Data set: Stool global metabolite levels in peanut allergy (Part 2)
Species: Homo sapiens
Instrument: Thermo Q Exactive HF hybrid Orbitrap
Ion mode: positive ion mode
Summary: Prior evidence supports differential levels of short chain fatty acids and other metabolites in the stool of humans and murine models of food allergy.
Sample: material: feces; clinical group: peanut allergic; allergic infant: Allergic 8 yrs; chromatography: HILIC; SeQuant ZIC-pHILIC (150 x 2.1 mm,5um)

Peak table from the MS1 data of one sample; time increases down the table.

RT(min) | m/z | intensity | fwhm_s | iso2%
10.74 | 218.1032 | 1.6e5 | 11 | -
10.74 | 421.2203 | 1.5e5 | 36 | -
10.74 | 375.1856 | 1.1e5 | 24 | -
10.77 | 371.1908 | 5.0e5 | 30 | -
10.77 | 135.1020 | 4.6e5 | 36 | -
10.77 | 144.9826 | 3.5e5 | 28 | -
10.77 | 163.1331 | 2.9e5 | 55 | -
10.77 | 284.1251 | 2.7e5 | 12 | -
10.77 | 253.1191 | 2.6e5 | 18 | -
10.77 | 434.1846 | 2.4e5 | 32 | -
10.77 | 195.1130 | 2.3e5 | 12 | -
10.77 | 281.1411 | 2.3e5 | 21 | -
10.77 | 274.1860 | 2.3e5 | 18 | -
10.77 | 100.0763 | 2.2e5 | 7 | -
10.77 | 203.0914 | 2.1e5 | 16 | -
10.77 | 274.1883 | 2.0e5 | 18 | -
10.77 | 97.9920 | 2.0e5 | 23 | -
10.77 | 214.0907 | 1.6e5 | 29 | -
10.77 | 379.2099 | 1.4e5 | 14 | -
10.77 | 129.0665 | 1.3e5 | 11 | -
10.79 | 150.0588 | 3.0e5 | 22 | -
10.79 | 284.1225 | 1.7e5 | 16 | -
10.79 | 316.1567 | 1.3e5 | 15 | -
10.79 | 379.2051 | 1.2e5 | 18 | -
10.79 | 239.1036 | 1.2e5 | 14 | -
10.81 | 120.0419 | 3.4e5 | 5 | -
10.84 | 273.1089 | 4.5e5 | 19 | -
10.84 | 274.0905 | 2.2e5 | 23 | -
10.84 | 202.0697 | 2.1e5 | 16 | -
10.84 | 292.1373 | 1.7e5 | 26 | -
10.84 | 184.0612 | 1.3e5 | 19 | -
10.84 | 252.1065 | 1.2e5 | 22 | -
10.86 | 120.0425 | 4.9e5 | 8 | -
10.86 | 273.1067 | 4.3e5 | 29 | -
10.86 | 373.1985 | 2.9e5 | 18 | -
10.86 | 203.0922 | 2.3e5 | 11 | -
10.86 | 213.0985 | 2.1e5 | 36 | -
10.86 | 236.1138 | 2.1e5 | 16 | -
10.86 | 421.2157 | 2.0e5 | 22 | -
10.86 | 202.0715 | 2.0e5 | 14 | -
10.86 | 141.0662 | 2.0e5 | 22 | -
10.86 | 211.0722 | 1.9e5 | 14 | -
10.86 | 291.1392 | 1.9e5 | 19 | -
10.86 | 440.1482 | 1.8e5 | 49 | -
10.86 | 291.1364 | 1.7e5 | 19 | -
10.86 | 349.1457 | 1.6e5 | 19 | -
10.86 | 146.9808 | 1.6e5 | 22 | -
10.86 | 161.0925 | 1.4e5 | 26 | -
10.86 | 341.1550 | 1.3e5 | 16 | -
10.86 | 195.1137 | 1.3e5 | 8 | -
10.86 | 192.0869 | 1.2e5 | 16 | -
10.86 | 251.1329 | 1.2e5 | 16 | -
10.86 | 353.1017 | 1.1e5 | 12 | -
10.88 | 120.0893 | 5.8e5 | 10 | -
10.88 | 246.1821 | 4.5e5 | 16 | -
10.88 | 305.1719 | 2.8e5 | 14 | -
10.88 | 232.0825 | 2.6e5 | 22 | -
10.88 | 292.1405 | 2.0e5 | 26 | -
10.88 | 100.0763 | 1.8e5 | 17 | -
10.88 | 203.1400 | 1.8e5 | 15 | -
10.88 | 214.1193 | 1.5e5 | 13 | -
10.88 | 278.1219 | 1.5e5 | 26 | -
10.88 | 240.0990 | 1.2e5 | 14 | -
10.88 | 180.0449 | 1.2e5 | 20 | -
10.90 | 373.1948 | 4.0e5 | 14 | -
10.90 | 246.1801 | 3.1e5 | 18 | -
10.90 | 325.1773 | 2.2e5 | 29 | -
10.90 | 232.0805 | 1.9e5 | 27 | -
10.90 | 121.0629 | 1.8e5 | 12 | -
10.90 | 353.0975 | 1.2e5 | 15 | -
10.92 | 264.1428 | 5.4e5 | 15 | -
10.92 | 264.1451 | 5.4e5 | 16 | -
10.92 | 162.1502 | 4.7e5 | 7 | -
10.92 | 325.1738 | 3.3e5 | 22 | -
10.92 | 144.9825 | 3.2e5 | 18 | -
10.92 | 234.0962 | 2.5e5 | 25 | -
10.92 | 440.1434 | 2.5e5 | 43 | -
10.92 | 305.1691 | 2.4e5 | 19 | -
10.92 | 107.0659 | 2.3e5 | 8 | -
10.92 | 152.1285 | 2.2e5 | 32 | -
10.92 | 189.1225 | 2.0e5 | 13 | -
10.92 | 97.9920 | 1.6e5 | 20 | -
10.92 | 263.1249 | 1.4e5 | 16 | -
10.92 | 174.1240 | 1.4e5 | 15 | -
10.92 | 278.1583 | 1.3e5 | 15 | -
10.92 | 198.0979 | 1.3e5 | 20 | -
10.92 | 124.0730 | 1.2e5 | 11 | -
10.92 | 284.1113 | 1.1e5 | 12 | -
10.92 | 341.1585 | 1.1e5 | 20 | -
10.92 | 194.0813 | 1.1e5 | 21 | -
10.95 | 226.0688 | 2.8e5 | 18 | -
10.95 | 164.0295 | 2.3e5 | 15 | -
10.95 | 130.1229 | 2.2e5 | 15 | -
10.95 | 242.1009 | 1.8e5 | 19 | -
10.95 | 156.1119 | 1.4e5 | 11 | -
10.95 | 156.0424 | 1.3e5 | 10 | -
10.95 | 131.0452 | 1.1e5 | 8 | -
10.95 | 173.0924 | 1.1e5 | 11 | -
10.97 | 126.0919 | 3.6e5 | 12 | -
10.97 | 231.0986 | 2.4e5 | 14 | -
10.97 | 242.1033 | 1.6e5 | 19 | -
10.97 | 301.1520 | 1.5e5 | 15 | -
10.97 | 113.1078 | 1.4e5 | 20 | -
10.97 | 323.1434 | 1.2e5 | 10 | -
10.97 | 217.0810 | 1.2e5 | 11 | -
10.97 | 185.1653 | 1.1e5 | 10 | -
11.00 | 229.0822 | 7.1e5 | 11 | -
11.00 | 178.0589 | 5.5e5 | 12 | -
11.00 | 240.0856 | 4.0e5 | 17 | -
11.00 | 164.0849 | 3.7e5 | 11 | -
11.00 | 126.0916 | 3.5e5 | 14 | -
11.00 | 205.0891 | 2.2e5 | 15 | -
11.00 | 329.1368 | 2.1e5 | 19 | -
11.00 | 269.1480 | 2.1e5 | 17 | -
11.00 | 258.1108 | 1.9e5 | 14 | -
11.00 | 174.0508 | 1.9e5 | 14 | -
11.00 | 171.1494 | 1.9e5 | 32 | -
11.00 | 163.1098 | 1.9e5 | 11 | -
11.00 | 157.0741 | 1.6e5 | 15 | -
11.00 | 278.1247 | 1.5e5 | 29 | -
11.00 | 313.1375 | 1.5e5 | 44 | -
11.00 | 184.0602 | 1.3e5 | 23 | -
11.00 | 284.1141 | 1.2e5 | 10 | -
11.02 | 191.0777 | 7.2e5 | 10 | -
11.02 | 226.0698 | 5.5e5 | 17 | -
11.02 | 164.0916 | 5.3e5 | 14 | -
11.02 | 90.0704 | 4.0e5 | 8 | -
11.02 | 168.1021 | 3.9e5 | 17 | -
11.02 | 240.0876 | 3.8e5 | 19 | -
11.02 | 329.1336 | 3.7e5 | 14 | -
11.02 | 146.0816 | 3.4e5 | 11 | -
11.02 | 187.0703 | 3.2e5 | 11 | -
11.02 | 118.0796 | 3.2e5 | 11 | -
11.02 | 166.0864 | 2.9e5 | 26 | -
11.02 | 198.0763 | 2.9e5 | 9 | -
11.02 | 169.0975 | 2.7e5 | 23 | -
11.02 | 222.1346 | 2.5e5 | 21 | -
11.02 | 285.1430 | 2.5e5 | 14 | -
11.02 | 349.1950 | 2.2e5 | 14 | -
11.02 | 307.1514 | 2.1e5 | 20 | -
11.02 | 175.1079 | 2.0e5 | 8 | -
11.02 | 189.1241 | 2.0e5 | 15 | -
11.02 | 214.0718 | 1.8e5 | 19 | -
11.02 | 174.0515 | 1.7e5 | 7 | -
11.02 | 248.0961 | 1.6e5 | 15 | -
11.02 | 301.1488 | 1.6e5 | 18 | -
11.02 | 176.1286 | 1.4e5 | 14 | -
11.02 | 174.1243 | 1.2e5 | 8 | -
11.02 | 168.0658 | 1.2e5 | 17 | -
11.04 | 254.1009 | 2.9e5 | 15 | -
11.04 | 258.1083 | 2.4e5 | 15 | -
11.04 | 269.1509 | 2.3e5 | 17 | -
11.04 | 293.1326 | 2.3e5 | 17 | -
11.04 | 349.1980 | 1.9e5 | 7 | -
11.04 | 216.0875 | 1.4e5 | 15 | -
11.04 | 156.1128 | 1.3e5 | 8 | -
11.04 | 141.0662 | 1.3e5 | 43 | -
11.04 | 301.1407 | 1.2e5 | 7 | -
11.06 | 187.0706 | 2.2e5 | 6 | -
11.06 | 135.1020 | 2.2e5 | 10 | -
11.06 | 231.0963 | 2.1e5 | 23 | -
11.06 | 166.0538 | 1.6e5 | 10 | -
11.06 | 204.0972 | 1.1e5 | 6 | -
11.06 | 133.0611 | 1.1e5 | 12 | -
11.08 | 293.1355 | 2.9e5 | 11 | -
11.08 | 213.0585 | 2.1e5 | 14 | -
11.08 | 206.1032 | 1.7e5 | 17 | -
11.08 | 90.0236 | 1.3e5 | 11 | -
11.08 | 113.1079 | 1.2e5 | 14 | -
11.08 | 155.1546 | 1.2e5 | 18 | -
11.08 | 200.0746 | 1.1e5 | 7 | -
11.10 | 191.0780 | 5.1e5 | 6 | -
11.10 | 131.0816 | 4.3e5 | 11 | -
11.10 | 145.0976 | 2.8e5 | 8 | -
11.10 | 90.0864 | 2.6e5 | 12 | -
11.10 | 254.1034 | 2.3e5 | 21 | -
11.10 | 171.1133 | 2.2e5 | 10 | -
11.10 | 307.1482 | 2.2e5 | 21 | -
11.10 | 285.1456 | 2.2e5 | 15 | -
11.10 | 198.0771 | 1.9e5 | 4 | -
11.10 | 328.1406 | 1.8e5 | 10 | -
11.10 | 357.1790 | 1.6e5 | 17 | -
11.13 | 190.1080 | 3.3e5 | 26 | -
11.13 | 213.0601 | 2.0e5 | 18 | -
11.13 | 149.0639 | 2.0e5 | 6 | -
11.13 | 300.1623 | 1.6e5 | 15 | -
11.13 | 365.1035 | 1.1e5 | 19 | -
11.15 | 135.1019 | 2.7e5 | 8 | -
11.15 | 289.1376 | 2.6e5 | 14 | -
11.15 | 89.8527 | 2.1e5 | 18 | -
11.15 | 90.2591 | 1.9e5 | 11 | -
11.15 | 357.1752 | 1.8e5 | 17 | -
11.15 | 276.1427 | 1.5e5 | 29 | -
11.15 | 328.1373 | 1.5e5 | 24 | -
11.17 | 91.0525 | 6.3e5 | 18 | -
11.17 | 289.1406 | 2.1e5 | 14 | -
11.17 | 276.1454 | 1.6e5 | 25 | -
11.17 | 210.0557 | 1.2e5 | 8 | -
11.17 | 351.2262 | 1.2e5 | 16 | -
11.17 | 90.2583 | 1.2e5 | 21 | -
11.20 | 203.0517 | 2.3e5 | 51 | -
11.20 | 90.0877 | 1.9e5 | 6 | -
11.22 | 131.0820 | 5.5e5 | 18 | -
11.22 | 90.0704 | 5.4e5 | 10 | -
11.22 | 251.1102 | 2.2e5 | 14 | -
11.22 | 389.1899 | 1.5e5 | 35 | -
11.22 | 147.0765 | 1.5e5 | 7 | -
11.22 | 260.0775 | 1.3e5 | 18 | -
11.22 | 191.0909 | 1.1e5 | 10 | -
11.25 | 262.1272 | 4.1e5 | 21 | -
11.25 | 178.1079 | 3.2e5 | 17 | -
11.25 | 224.0562 | 2.0e5 | 11 | -
11.25 | 379.1480 | 1.7e5 | 14 | -
11.25 | 170.0430 | 1.6e5 | 14 | -
11.25 | 251.1125 | 1.3e5 | 15 | -
11.25 | 155.1546 | 1.3e5 | 15 | -
11.25 | 117.0662 | 1.1e5 | 4 | -
11.27 | 90.0246 | 2.7e5 | 16 | -
11.27 | 166.0866 | 1.4e5 | 17 | -
11.27 | 260.0748 | 1.4e5 | 11 | -
11.29 | 241.0805 | 2.4e5 | 18 | -
11.29 | 261.1432 | 2.1e5 | 14 | -
11.29 | 146.0818 | 1.9e5 | 24 | -
11.29 | 224.0541 | 1.7e5 | 10 | -
11.29 | 148.0925 | 1.4e5 | 10 | -
11.29 | 389.1934 | 1.3e5 | 24 | -
11.29 | 148.0275 | 1.2e5 | 14 | -
11.32 | 88.0400 | 7.0e5 | 12 | -
11.32 | 234.1326 | 4.7e5 | 18 | -
11.32 | 279.1171 | 2.9e5 | 15 | -
11.32 | 236.1137 | 2.7e5 | 16 | -
11.32 | 261.1457 | 1.9e5 | 14 | -
11.32 | 239.1400 | 1.5e5 | 14 | -
11.34 | 234.1342 | 6.3e5 | 16 | -
11.34 | 199.0718 | 6.3e5 | 11 | -
11.34 | 277.0806 | 4.1e5 | 18 | -
11.34 | 236.1116 | 2.9e5 | 14 | -
11.34 | 279.1199 | 2.6e5 | 10 | -
11.34 | 241.0829 | 1.9e5 | 14 | -
11.34 | 258.1572 | 1.7e5 | 14 | -
11.34 | 239.1377 | 1.6e5 | 19 | -
11.34 | 270.1797 | 1.5e5 | 16 | -
11.34 | 169.0974 | 1.4e5 | 24 | -
11.37 | 277.0827 | 5.0e5 | 14 | -
11.37 | 83.0498 | 3.7e5 | 12 | -
11.37 | 258.1549 | 1.8e5 | 18 | -
11.37 | 144.9826 | 1.7e5 | 18 | -
11.37 | 270.1823 | 1.7e5 | 14 | -
11.37 | 90.0468 | 1.5e5 | 10 | -
11.37 | 203.1033 | 1.4e5 | 18 | -
11.41 | 217.1303 | 4.1e5 | 7 | -
11.41 | 197.0414 | 1.4e5 | 9 | -
11.41 | 176.0925 | 1.1e5 | 8 | -
11.43 | 280.1400 | 4.5e5 | 20 | -
11.43 | 234.0759 | 2.4e5 | 28 | -
11.43 | 172.0608 | 2.3e5 | 14 | -
11.45 | 144.1024 | 2.4e5 | 20 | -
11.45 | 220.0808 | 2.3e5 | 18 | -
11.45 | 255.0961 | 2.2e5 | 19 | -
11.45 | 192.0869 | 1.8e5 | 13 | -
11.45 | 236.1482 | 1.5e5 | 23 | -
11.45 | 157.0500 | 1.5e5 | 13 | -
11.45 | 201.0369 | 1.3e5 | 13 | -
11.45 | 184.0611 | 1.1e5 | 13 | -
11.47 | 234.0778 | 3.5e5 | 18 | -
11.47 | 182.0451 | 3.0e5 | 12 | -
11.47 | 255.0985 | 2.3e5 | 24 | -
11.47 | 304.1517 | 1.7e5 | 16 | -
11.47 | 197.0429 | 1.5e5 | 12 | -
11.50 | 154.1006 | 6.4e5 | 15 | -
11.50 | 203.0533 | 3.1e5 | 40 | -
11.50 | 220.0824 | 1.8e5 | 16 | -
11.50 | 236.1502 | 1.4e5 | 14 | -
11.50 | 165.0955 | 1.2e5 | 15 | -
11.52 | 214.0715 | 2.2e5 | 12 | -
11.52 | 222.1327 | 2.1e5 | 17 | -
11.52 | 191.0747 | 1.9e5 | 7 | -
11.52 | 304.1485 | 1.7e5 | 15 | -
11.52 | 201.0375 | 1.4e5 | 5 | -
11.52 | 314.1692 | 1.2e5 | 21 | -
11.54 | 114.0918 | 5.3e5 | 22 | -
11.54 | 196.0818 | 4.4e5 | 15 | -
11.54 | 103.0508 | 2.9e5 | 10 | -
11.54 | 219.0984 | 2.0e5 | 12 | -
11.54 | 166.0866 | 1.9e5 | 29 | -
11.54 | 160.1085 | 1.5e5 | 14 | -
11.54 | 169.1336 | 1.5e5 | 10 | -
11.54 | 282.1546 | 1.5e5 | 15 | -
11.54 | 354.2866 | 1.3e5 | 28 | -
11.54 | 182.0817 | 1.2e5 | 16 | -
11.56 | 169.0976 | 2.6e5 | 18 | -
11.56 | 227.0734 | 2.4e5 | 7 | -
11.56 | 303.1648 | 2.0e5 | 12 | -
11.56 | 130.0868 | 1.9e5 | 15 | -
11.56 | 303.1675 | 1.7e5 | 14 | -
11.56 | 267.0960 | 1.7e5 | 14 | -
11.56 | 267.0987 | 1.7e5 | 15 | -
11.56 | 219.0965 | 1.6e5 | 13 | -
11.56 | 314.1727 | 1.4e5 | 13 | -
11.56 | 149.1004 | 1.4e5 | 12 | -
11.56 | 198.0966 | 1.1e5 | 17 | -
11.58 | 171.1130 | 3.2e5 | 23 | -
11.58 | 147.0448 | 1.4e5 | 11 | -
11.58 | 84.0814 | 1.4e5 | 17 | -
11.58 | 264.1451 | 1.3e5 | 10 | -
11.58 | 238.1276 | 1.3e5 | 9 | -
11.58 | 226.1257 | 1.3e5 | 14 | -
11.58 | 101.0714 | 1.2e5 | 10 | -
11.58 | 364.1724 | 1.2e5 | 18 | -
11.58 | 258.1094 | 1.1e5 | 15 | -
11.61 | 90.0918 | 5.1e5 | 18 | -
11.61 | 190.1077 | 3.0e5 | 10 | -
11.61 | 349.1369 | 2.5e5 | 12 | -
11.61 | 266.1219 | 2.3e5 | 38 | -
11.61 | 180.0442 | 1.8e5 | 9 | -
11.61 | 192.0250 | 1.8e5 | 7 | -
11.61 | 141.5818 | 1.8e5 | 10 | -
11.61 | 198.0978 | 1.8e5 | 10 | -
11.61 | 166.0535 | 1.7e5 | 8 | -
11.61 | 174.5652 | 1.6e5 | 16 | -
11.61 | 180.1594 | 1.5e5 | 20 | -
11.61 | 175.5800 | 1.4e5 | 16 | -
11.61 | 252.1450 | 1.4e5 | 7 | -
11.61 | 133.1055 | 1.1e5 | 12 | -
11.64 | 139.0182 | 7.1e5 | 24 | -
11.64 | 133.0611 | 4.6e5 | 12 | -
11.64 | 176.0916 | 4.5e5 | 19 | -
11.64 | 300.3429 | 4.3e5 | 5 | -
11.64 | 144.9824 | 4.3e5 | 25 | -
11.64 | 129.0663 | 3.9e5 | 14 | -
11.64 | 174.5221 | 3.9e5 | 12 | -
11.64 | 175.6226 | 3.5e5 | 16 | -
11.64 | 220.0923 | 3.1e5 | 10 | -
11.64 | 163.1332 | 3.0e5 | 20 | -
11.64 | 171.1494 | 2.5e5 | 28 | -
11.64 | 144.1023 | 2.4e5 | 11 | -
11.64 | 202.0714 | 2.4e5 | 13 | -
11.64 | 273.1179 | 2.3e5 | 14 | -
11.64 | 204.0873 | 2.2e5 | 11 | -
11.64 | 258.1074 | 2.1e5 | 10 | -
11.64 | 266.1247 | 2.0e5 | 18 | -
11.64 | 227.0344 | 1.5e5 | 18 | -
11.64 | 254.1495 | 1.3e5 | 10 | -
11.64 | 318.2019 | 1.2e5 | 9 | -
11.64 | 225.0867 | 1.1e5 | 9 | -
11.64 | 359.1802 | 1.1e5 | 18 | -
11.66 | 349.1331 | 3.7e5 | 11 | -
11.66 | 291.1198 | 3.1e5 | 15 | -
11.66 | 276.1425 | 2.3e5 | 15 | -
11.66 | 150.0585 | 2.1e5 | 23 | -
11.66 | 159.0767 | 2.1e5 | 13 | -
11.66 | 288.1175 | 1.9e5 | 18 | -
11.66 | 88.0763 | 1.6e5 | 9 | -
11.69 | 248.1115 | 4.3e5 | 19 | -
11.69 | 220.0937 | 2.7e5 | 12 | -
11.69 | 329.1712 | 2.7e5 | 12 | -
11.69 | 175.0953 | 2.5e5 | 13 | -
11.69 | 174.9879 | 2.3e5 | 14 | -
11.69 | 85.0289 | 2.1e5 | 8 | -
11.69 | 287.1334 | 2.0e5 | 16 | -
11.69 | 214.0912 | 1.9e5 | 15 | -
11.69 | 143.0705 | 1.7e5 | 19 | -
11.69 | 248.0574 | 1.6e5 | 16 | -
11.69 | 146.9809 | 1.6e5 | 31 | -
11.69 | 274.1405 | 1.6e5 | 9 | -
11.69 | 238.1292 | 1.5e5 | 12 | -
11.69 | 352.1581 | 1.5e5 | 8 | -
11.72 | 266.1042 | 6.6e5 | 14 | -
11.72 | 135.1017 | 4.2e5 | 12 | -
11.72 | 291.1169 | 3.7e5 | 13 | -
11.72 | 147.9954 | 3.1e5 | 12 | -
11.72 | 171.1132 | 2.9e5 | 14 | -
11.72 | 192.0240 | 2.4e5 | 15 | -
11.72 | 213.0985 | 2.4e5 | 30 | -
11.72 | 288.1201 | 2.3e5 | 20 | -
11.72 | 147.6348 | 2.2e5 | 12 | -
11.72 | 190.1078 | 2.2e5 | 16 | -
11.72 | 216.0863 | 2.1e5 | 11 | -
11.72 | 287.1360 | 2.1e5 | 11 | -
11.72 | 113.0003 | 2.1e5 | 11 | -
11.72 | 172.0968 | 1.8e5 | 23 | -
11.72 | 198.0849 | 1.7e5 | 11 | -
11.72 | 161.0922 | 1.6e5 | 12 | -
11.72 | 131.0341 | 1.6e5 | 13 | -
11.72 | 141.0661 | 1.5e5 | 28 | -
11.72 | 130.0764 | 1.2e5 | 12 | -
11.74 | 171.0767 | 7.2e5 | 16 | -
11.74 | 291.1389 | 6.1e5 | 21 | -
11.74 | 152.1284 | 3.7e5 | 26 | -
11.74 | 147.6331 | 3.3e5 | 14 | -
11.74 | 148.4886 | 2.6e5 | 15 | -
11.74 | 132.0770 | 2.5e5 | 6 | -
11.74 | 148.4559 | 1.9e5 | 17 | -
11.74 | 248.0598 | 1.8e5 | 14 | -
11.74 | 204.1341 | 1.8e5 | 6 | -
11.74 | 227.0328 | 1.6e5 | 11 | -
11.74 | 276.1455 | 1.6e5 | 20 | -
11.74 | 295.1119 | 1.5e5 | 10 | -
11.74 | 273.1202 | 1.4e5 | 12 | -
11.74 | 107.8785 | 1.3e5 | 16 | -
